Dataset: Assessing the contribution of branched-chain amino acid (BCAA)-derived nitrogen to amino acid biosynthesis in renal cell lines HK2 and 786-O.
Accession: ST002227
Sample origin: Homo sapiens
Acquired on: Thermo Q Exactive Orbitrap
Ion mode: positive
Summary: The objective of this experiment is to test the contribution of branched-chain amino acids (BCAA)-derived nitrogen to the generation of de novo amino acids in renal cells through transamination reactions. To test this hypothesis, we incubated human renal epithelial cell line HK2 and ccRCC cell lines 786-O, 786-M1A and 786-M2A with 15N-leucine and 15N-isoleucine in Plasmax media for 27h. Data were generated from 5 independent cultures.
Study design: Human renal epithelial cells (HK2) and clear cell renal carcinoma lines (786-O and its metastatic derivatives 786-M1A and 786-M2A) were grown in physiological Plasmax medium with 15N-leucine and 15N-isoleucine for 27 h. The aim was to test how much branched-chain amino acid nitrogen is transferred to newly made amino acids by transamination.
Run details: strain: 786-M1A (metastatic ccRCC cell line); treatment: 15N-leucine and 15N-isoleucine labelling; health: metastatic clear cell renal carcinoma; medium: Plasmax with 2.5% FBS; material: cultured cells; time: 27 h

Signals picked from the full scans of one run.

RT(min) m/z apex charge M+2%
2.63 122.090 5.0e5 - -
2.63 244.263 4.9e5 - -
2.63 181.107 4.6e5 - -
2.63 284.133 4.5e5 - -
2.63 130.086 4.3e5 - -
2.63 334.294 4.0e5 - -
2.63 297.153 3.9e5 - -
2.63 170.092 3.8e5 - -
2.63 328.159 3.7e5 - -
2.63 163.096 3.6e5 - -
2.63 150.038 3.5e5 - -
2.63 116.053 3.5e5 - -
2.63 248.105 3.5e5 - -
2.63 115.094 3.2e5 - -
2.63 231.017 3.2e5 - -
2.63 226.123 3.2e5 - -
2.63 270.087 3.1e5 - -
2.63 191.091 3.1e5 - -
2.63 462.342 3.1e5 - -
2.63 277.094 3.1e5 - -
2.63 245.063 2.7e5 - -
2.63 144.065 2.7e5 - -
2.63 210.079 2.5e5 - -
2.63 259.103 2.4e5 - -
2.63 186.094 2.4e5 - -
2.63 218.045 2.4e5 - -
2.63 302.195 2.3e5 - -
2.63 225.123 2.3e5 - -
2.63 188.128 2.3e5 - -
2.63 165.113 2.2e5 - -
2.63 154.086 2.2e5 - -
2.63 267.107 1.9e5 - -
2.63 217.154 1.9e5 - -
2.63 453.342 1.9e5 - -
2.63 189.123 1.8e5 - -
2.63 257.099 1.7e5 - -
2.63 286.309 1.6e5 - -
2.63 143.081 1.6e5 - -
2.63 156.102 1.6e5 - -
2.63 188.066 1.5e5 - -
